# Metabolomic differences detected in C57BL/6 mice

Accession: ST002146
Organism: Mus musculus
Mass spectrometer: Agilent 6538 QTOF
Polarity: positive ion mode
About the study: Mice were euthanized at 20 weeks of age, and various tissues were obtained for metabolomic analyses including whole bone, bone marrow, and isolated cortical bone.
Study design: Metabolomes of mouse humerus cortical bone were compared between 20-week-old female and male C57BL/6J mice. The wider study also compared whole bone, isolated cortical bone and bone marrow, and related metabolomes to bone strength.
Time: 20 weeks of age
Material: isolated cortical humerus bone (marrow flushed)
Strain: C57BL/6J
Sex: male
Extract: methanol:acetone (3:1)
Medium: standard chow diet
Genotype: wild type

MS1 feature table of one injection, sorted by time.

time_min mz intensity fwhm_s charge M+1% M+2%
1.02 128.140 7.6e3 8 - - -
1.02 646.485 7.6e3 7 - - -
1.02 829.403 7.5e3 11 - - -
1.02 133.084 7.4e3 7 - - -
1.02 536.278 6.7e3 23 - - -
1.02 700.547 6.6e3 8 - - -
1.02 142.082 6.2e3 8 - - -
1.02 689.517 5.6e3 18 - - -
1.02 655.385 5.5e3 10 - - -
1.02 152.102 4.7e3 8 - - -
1.02 524.440 4.7e3 14 - - -
1.02 344.203 3.6e3 10 - - -
1.05 549.201 8.0e3 7 - - -
1.05 303.135 7.9e3 10 - - -
1.05 859.489 7.4e3 12 - - -
1.05 760.467 6.1e3 14 - - -
1.05 752.327 5.9e3 12 - - -
1.05 371.159 5.8e3 8 - - -
1.05 617.452 5.4e3 8 - - -
1.05 305.130 4.9e3 7 - - -
1.05 789.403 2.9e3 15 - - -
1.07 495.146 8.6e3 10 - - -
1.07 778.556 6.7e3 7 - - -
1.07 497.145 3.7e3 8 - - -
1.09 368.223 4.0e3 7 - - -
1.09 744.573 3.0e3 37 - - -
1.11 399.207 5.6e3 18 - - -
1.11 172.130 4.8e3 29 - - -
1.14 287.053 9.1e3 11 - - -
1.14 162.012 3.5e3 12 - - -
1.16 606.217 7.1e3 22 1 38 -
1.18 512.404 7.9e3 14 - - -
1.18 137.106 7.0e3 8 - - -
1.18 354.244 6.4e3 5 - - -
1.18 463.274 3.3e3 15 - - -
1.18 236.028 2.6e3 5 - - -
1.20 787.450 5.2e3 12 - - -
1.23 775.444 5.3e3 8 - - -
1.23 646.476 2.3e3 8 - - -
1.25 584.461 6.9e3 16 1 32 -
1.25 441.148 3.5e3 16 - - -
1.25 774.582 3.5e3 37 - - -
1.27 411.227 4.4e3 19 - - -
1.27 419.235 2.9e3 7 - - -
1.27 254.189 2.2e3 14 - - -
1.30 433.215 5.7e3 14 - - -
1.30 620.567 5.2e3 10 - - -
1.30 391.201 4.8e3 30 - - -
1.30 570.446 4.0e3 11 - - -
1.30 344.203 3.8e3 12 - - -
1.30 302.191 3.8e3 19 - - -
1.30 431.197 3.1e3 16 - - -
1.30 418.218 2.5e3 11 - - -
1.30 435.229 2.4e3 14 - - -
1.30 180.100 2.4e3 10 - - -
1.30 609.313 2.3e3 7 - - -
1.30 788.602 2.3e3 14 - - -
1.32 548.313 7.2e3 12 - - -
1.32 528.262 6.9e3 12 1 38 -
1.32 730.557 5.4e3 19 - - -
1.32 176.150 5.1e3 22 - - -
1.32 273.092 4.8e3 10 - - -
1.32 652.477 4.5e3 14 - - -
1.32 168.097 4.2e3 27 - - -
1.32 656.525 4.1e3 11 - - -
1.32 926.594 4.0e3 15 1 69 -
1.32 705.573 3.8e3 20 - - -
1.32 117.109 3.5e3 22 - - -
1.32 704.501 3.4e3 19 - - -
1.32 407.196 3.4e3 20 - - -
1.32 251.110 3.3e3 14 - - -
1.32 293.154 3.2e3 12 - - -
1.32 643.509 2.9e3 15 - - -
1.32 299.218 2.9e3 11 - - -
1.32 218.134 2.4e3 11 - - -
1.32 127.048 2.4e3 15 - - -
1.34 114.088 8.9e3 23 - - -
1.34 625.489 7.3e3 11 - - -
1.34 113.031 7.2e3 10 - - -
1.34 409.213 7.0e3 14 - - -
1.34 310.218 4.7e3 11 - - -
1.34 238.138 3.9e3 14 - - -
1.34 253.158 3.6e3 15 - - -
1.34 546.303 3.5e3 10 - - -
1.34 831.477 3.2e3 18 - - -
1.34 291.139 2.8e3 8 - - -
1.34 154.082 2.6e3 12 - - -
1.34 451.219 2.3e3 12 - - -
1.34 659.272 2.1e3 33 - - -
1.36 672.518 8.2e3 10 1 39 -
1.36 852.591 6.5e3 23 1 57 -
1.36 235.115 5.6e3 22 - - -
1.36 295.075 4.7e3 18 - - -
1.36 158.149 3.8e3 25 - - -
1.36 313.122 3.8e3 12 - - -
1.36 210.109 3.2e3 16 - - -
1.36 469.176 3.0e3 16 - - -
1.36 818.611 2.9e3 18 - - -
1.36 675.326 2.5e3 18 - - -
1.39 326.210 9.3e3 16 1 33 -
1.39 241.996 5.7e3 29 - - -
1.39 259.075 5.0e3 42 - - -
1.39 315.137 4.9e3 19 - - -
1.39 206.035 4.8e3 16 - - -
1.39 162.008 3.9e3 29 - - -
1.39 672.302 3.9e3 18 - - -
1.39 327.071 3.6e3 14 - - -
1.39 436.086 3.5e3 20 - - -
1.39 244.121 2.9e3 12 - - -
1.39 619.268 2.7e3 15 - - -
1.39 166.083 2.4e3 14 - - -
1.41 776.568 7.1e3 18 1 48 34
1.41 372.252 5.5e3 12 - - -
1.41 616.450 4.4e3 18 - - -
1.41 699.397 4.1e3 12 - - -
1.41 271.112 3.2e3 15 - - -
1.41 329.150 2.2e3 10 - - -
1.41 517.107 2.2e3 12 - - -
1.43 531.120 8.5e3 16 - - -
1.43 328.230 7.1e3 19 - - -
1.43 145.044 4.3e3 11 - - -
1.43 616.459 4.3e3 15 - - -
1.43 658.505 3.8e3 7 - - -
1.43 266.079 3.3e3 8 - - -
1.43 144.099 3.3e3 18 - - -
1.43 569.101 2.8e3 14 - - -
1.43 456.093 2.6e3 11 - - -
1.43 269.066 2.4e3 15 - - -
1.43 717.549 2.3e3 16 - - -
1.45 132.099 9.0e3 42 - - -
1.45 553.103 8.4e3 12 1 27 -
1.45 416.101 5.6e3 7 - - -
1.45 458.071 4.7e3 20 - - -
1.45 719.348 4.1e3 14 1 52 -
1.45 532.130 3.1e3 15 - - -
1.45 498.014 2.9e3 11 - - -
1.45 609.089 2.9e3 12 - - -
1.45 744.431 1.9e3 8 - - -
1.45 128.140 1.6e3 12 - - -
1.48 347.164 8.2e3 14 - - -
1.48 230.034 4.6e3 35 - - -
1.48 403.024 4.1e3 19 - - -
1.48 288.062 3.5e3 12 - - -
1.48 748.536 3.1e3 41 - - -
1.48 857.132 3.1e3 12 - - -
1.48 340.355 2.7e3 12 - - -
1.48 401.288 2.6e3 12 - - -
1.48 741.464 2.6e3 10 - - -
1.48 494.063 2.4e3 11 - - -
1.50 724.497 4.5e3 18 - - -
1.50 341.113 4.3e3 19 - - -
1.50 706.108 3.9e3 12 - - -
1.50 419.079 3.6e3 15 - - -
1.50 566.226 2.2e3 18 - - -
1.50 177.107 1.8e3 16 - - -
1.52 854.571 8.5e3 29 1 50 19
1.52 301.122 6.8e3 22 - - -
1.52 591.080 5.7e3 16 - - -
1.52 273.126 5.4e3 14 - - -
1.52 743.425 5.3e3 11 - - -
1.52 343.042 3.4e3 18 - - -
1.52 476.057 3.4e3 10 - - -
1.52 258.102 2.8e3 11 - - -
1.52 576.033 2.6e3 12 - - -
1.52 742.108 2.4e3 8 - - -
1.52 424.063 2.0e3 10 - - -
1.52 285.124 1.9e3 12 - - -
1.55 472.149 3.6e3 18 - - -
1.55 508.045 3.6e3 22 - - -
1.55 393.019 2.9e3 16 - - -
1.55 691.454 2.3e3 10 - - -
1.55 466.228 2.3e3 16 - - -
1.55 539.092 2.2e3 14 - - -
1.55 947.545 1.8e3 19 - - -
1.55 461.009 1.6e3 5 - - -
1.57 401.051 5.2e3 20 - - -
1.57 763.376 3.5e3 10 - - -
1.57 552.073 2.9e3 18 - - -
1.57 415.030 2.0e3 14 - - -
1.57 849.407 1.9e3 7 - - -
1.57 661.480 1.8e3 11 - - -
1.57 372.044 1.6e3 20 - - -
1.59 414.266 7.2e3 19 - - -
1.59 385.137 6.2e3 15 - - -
1.59 504.297 3.8e3 20 - - -
1.59 110.093 2.9e3 27 - - -
1.59 291.050 2.5e3 25 - - -
1.59 620.082 2.1e3 11 - - -
1.59 195.992 2.0e3 19 - - -
1.59 581.078 1.6e3 16 - - -
1.59 577.403 1.6e3 11 - - -
1.59 422.017 1.4e3 8 - - -
1.61 391.188 9.3e3 16 1 20 -
1.61 532.323 6.8e3 20 1 28 -
1.61 281.057 6.5e3 37 - - -
1.61 808.572 5.2e3 22 - - -
1.61 105.001 2.1e3 10 - - -
1.61 581.069 1.4e3 18 - - -
1.64 284.179 7.3e3 19 - - -
1.64 469.056 5.6e3 31 - - -
1.64 240.176 3.9e3 20 - - -
1.64 785.490 3.7e3 11 - - -
1.64 286.023 2.5e3 15 - - -
1.64 821.589 2.4e3 18 1 72 -
1.64 809.561 2.4e3 11 - - -
1.64 513.058 2.4e3 15 - - -
1.64 784.554 2.3e3 12 - - -
1.64 749.535 1.5e3 22 - - -
1.66 752.623 7.8e3 15 - - -
1.66 787.450 4.4e3 16 1 51 -
1.66 792.562 2.2e3 11 - - -
1.66 427.033 1.5e3 19 - - -
1.66 109.081 1.2e3 14 - - -
1.68 704.501 4.6e3 10 - - -
1.68 793.562 2.7e3 8 - - -
1.68 315.020 2.6e3 19 - - -
1.68 507.316 1.6e3 10 - - -
1.68 202.175 1.5e3 27 - - -
1.70 425.009 5.3e3 23 - - -
1.70 704.511 4.2e3 15 1 33 -
1.70 893.434 4.2e3 11 1 45 -
1.70 449.279 4.0e3 35 - - -
1.70 309.985 2.5e3 20 - - -
1.70 258.102 2.4e3 16 - - -
1.70 505.172 1.8e3 11 - - -
1.73 200.123 3.3e3 61 - - -
1.73 315.002 3.2e3 14 - - -
1.73 295.081 3.1e3 23 - - -
1.73 721.570 1.9e3 14 - - -
1.73 551.175 1.5e3 10 - - -
1.75 324.241 7.2e3 16 1 27 -
1.75 463.049 7.0e3 26 1 22 -
1.75 926.629 4.9e3 41 - - -
1.75 458.287 4.9e3 22 1 30 -
1.75 267.056 3.6e3 11 - - -
1.75 348.020 3.0e3 16 - - -
1.75 170.114 2.2e3 67 - - -
1.75 370.007 1.9e3 23 - - -
1.75 389.243 1.5e3 20 - - -
1.75 915.626 1.3e3 20 - - -
1.77 354.008 2.2e3 8 - - -
1.77 402.264 1.9e3 10 - - -
1.77 331.204 1.5e3 20 - - -
1.77 611.203 1.3e3 16 - - -
1.77 492.997 1.3e3 12 - - -
1.79 435.215 8.5e3 16 - - -
1.79 885.580 7.8e3 10 1 44 -
1.79 430.259 5.1e3 22 1 35 -
1.79 101.058 4.5e3 41 - - -
1.79 898.597 4.1e3 29 1 61 -
1.79 182.113 3.8e3 83 - - -
1.79 776.568 3.4e3 20 - - -
1.79 184.977 3.3e3 22 - - -
1.79 905.516 3.2e3 19 1 53 -
1.79 937.462 2.5e3 16 - - -
1.79 548.321 2.3e3 12 - - -
1.79 233.093 1.8e3 15 - - -
1.82 167.026 4.8e3 37 - - -
1.82 829.513 2.6e3 11 - - -
1.82 510.250 2.3e3 20 - - -
1.82 348.027 2.1e3 19 - - -
1.82 422.317 1.8e3 15 - - -
1.84 443.005 3.3e3 34 - - -
1.84 831.477 2.6e3 23 - - -
1.84 162.996 2.3e3 11 - - -
1.84 325.237 1.9e3 8 - - -
1.84 837.586 1.2e3 8 - - -
1.86 412.237 5.0e3 16 2 43 -
1.86 303.171 2.7e3 8 - - -
1.86 157.140 1.8e3 16 - - -
1.86 865.614 1.4e3 14 - - -
1.89 332.972 4.6e3 19 - - -
1.89 485.030 3.4e3 25 - - -
1.89 273.092 2.9e3 19 - - -
1.89 554.282 2.3e3 22 - - -
1.89 388.153 1.5e3 11 - - -
1.89 409.185 1.4e3 11 - - -
1.89 938.463 1.4e3 14 - - -
1.89 828.572 1.2e3 5 - - -
1.91 146.115 4.4e3 79 - - -
1.91 637.067 2.4e3 14 - - -
1.91 142.979 2.4e3 33 - - -
1.91 551.346 1.9e3 25 - - -
1.91 503.056 1.6e3 19 - - -
1.91 595.374 1.3e3 12 - - -
1.93 631.112 7.9e3 8 1 30 -
1.93 133.084 7.7e3 14 - - -
1.93 240.149 6.6e3 15 - - -
1.93 324.234 6.4e3 8 - - -
1.93 377.024 4.7e3 15 - - -
1.93 576.351 3.5e3 16 1 44 -
1.93 795.532 3.3e3 10 - - -
1.93 927.631 2.9e3 42 - - -
1.93 479.081 2.8e3 11 - - -
1.93 351.024 2.2e3 26 - - -
1.93 657.033 2.2e3 8 - - -
1.93 345.145 2.0e3 18 - - -
1.93 811.076 1.6e3 18 - - -
1.93 242.277 1.5e3 19 - - -
1.93 836.586 1.3e3 18 - - -
1.95 479.241 7.3e3 10 - - -
1.95 545.028 5.6e3 11 - - -
1.95 551.036 4.3e3 8 - - -
1.95 719.040 3.8e3 11 - - -
1.95 573.016 3.7e3 8 - - -
1.95 307.059 3.3e3 11 - - -
1.95 502.315 3.1e3 10 - - -
1.95 287.142 2.8e3 22 - - -
1.95 383.031 2.7e3 15 - - -
1.95 820.592 2.7e3 38 - - -
1.95 864.614 2.4e3 12 - - -
1.95 326.373 2.0e3 35 - - -
1.95 893.054 1.7e3 7 - - -
1.95 899.061 1.7e3 8 - - -
1.95 853.040 1.6e3 19 - - -
1.95 374.981 1.6e3 18 - - -
1.95 167.152 1.4e3 23 - - -
1.98 505.008 4.6e3 18 - - -
1.98 309.012 4.4e3 18 - - -
1.98 567.013 4.4e3 15 - - -
1.98 429.163 3.8e3 22 - - -
1.98 177.107 3.4e3 12 - - -
1.98 178.991 3.4e3 64 - - -
1.98 970.655 2.6e3 18 1 58 -
1.98 763.011 2.2e3 10 - - -
1.98 679.019 2.0e3 8 - - -
1.98 769.046 1.9e3 15 - - -
1.98 511.020 1.7e3 16 - - -
1.98 915.041 1.7e3 8 - - -
1.98 380.992 1.5e3 14 - - -
1.98 346.989 1.2e3 8 - - -
2.00 873.543 2.8e3 12 1 48 -
2.00 526.992 2.8e3 23 - - -
2.00 318.908 2.6e3 12 - - -
2.00 634.997 2.4e3 18 - - -
2.00 113.105 2.3e3 45 - - -
2.00 254.960 2.1e3 16 - - -
2.00 396.966 2.0e3 26 - - -
2.00 619.017 2.0e3 10 - - -
2.00 701.007 1.8e3 12 - - -
2.00 249.042 1.6e3 7 - - -
2.00 942.627 1.4e3 11 - - -
2.00 877.007 1.4e3 10 - - -
2.02 553.275 7.9e3 19 - - -
2.02 330.995 6.3e3 29 - - -
2.02 154.038 5.8e3 18 - - -
2.02 474.283 2.8e3 16 - - -
2.02 439.003 2.5e3 18 - - -
2.02 725.031 2.4e3 15 - - -
2.02 338.983 2.2e3 27 - - -
2.02 657.042 1.9e3 15 - - -
2.02 256.957 1.3e3 14 - - -
2.02 855.030 1.3e3 11 - - -
2.04 441.257 7.2e3 8 2 51 -
2.04 150.993 6.6e3 40 - - -
2.04 956.639 6.1e3 16 1 59 26
2.04 460.986 5.7e3 11 - - -
2.04 198.125 2.9e3 16 - - -
2.04 594.976 2.4e3 15 - - -
2.04 389.243 1.8e3 14 - - -
2.07 460.979 6.6e3 19 - - -
2.07 489.813 4.0e3 15 - - -
2.07 332.325 3.7e3 31 - - -
2.07 304.292 2.5e3 38 - - -
2.07 702.979 2.3e3 16 - - -
2.07 482.803 1.8e3 11 - - -
2.07 450.953 1.8e3 18 - - -
2.07 992.571 1.7e3 5 - - -
2.07 664.946 1.7e3 8 - - -
2.07 881.602 1.6e3 7 - - -
2.09 398.985 8.7e3 14 - - -
2.09 528.966 7.6e3 18 - - -
2.09 597.302 6.5e3 15 - - -
2.09 139.104 6.5e3 23 - - -
2.09 482.964 6.0e3 11 - - -
2.09 550.954 4.9e3 10 - - -
2.09 596.954 2.9e3 12 - - -
2.09 662.965 2.7e3 11 - - -
2.09 686.926 2.7e3 18 - - -
2.09 929.613 2.6e3 18 - - -
2.09 588.993 2.0e3 15 - - -
2.09 506.987 1.9e3 16 - - -
2.09 770.976 1.8e3 12 - - -
2.09 958.530 1.6e3 16 - - -
2.09 370.275 1.5e3 7 - - -
2.09 904.975 1.5e3 8 - - -
2.09 860.943 1.4e3 8 - - -
2.09 276.938 1.3e3 18 - - -
2.09 1001.548 1.3e3 10 - - -
2.11 264.075 5.3e3 20 - - -
2.11 680.996 3.3e3 5 - - -
2.11 558.918 3.0e3 23 - - -
2.11 730.952 2.1e3 15 - - -
2.11 410.248 2.0e3 14 - - -
2.11 876.991 1.9e3 10 - - -
2.11 822.895 1.6e3 8 - - -
2.11 335.165 1.5e3 18 - - -
2.11 127.118 1.4e3 14 - - -
2.14 523.262 5.2e3 14 1 27 -
2.14 422.939 4.9e3 18 - - -
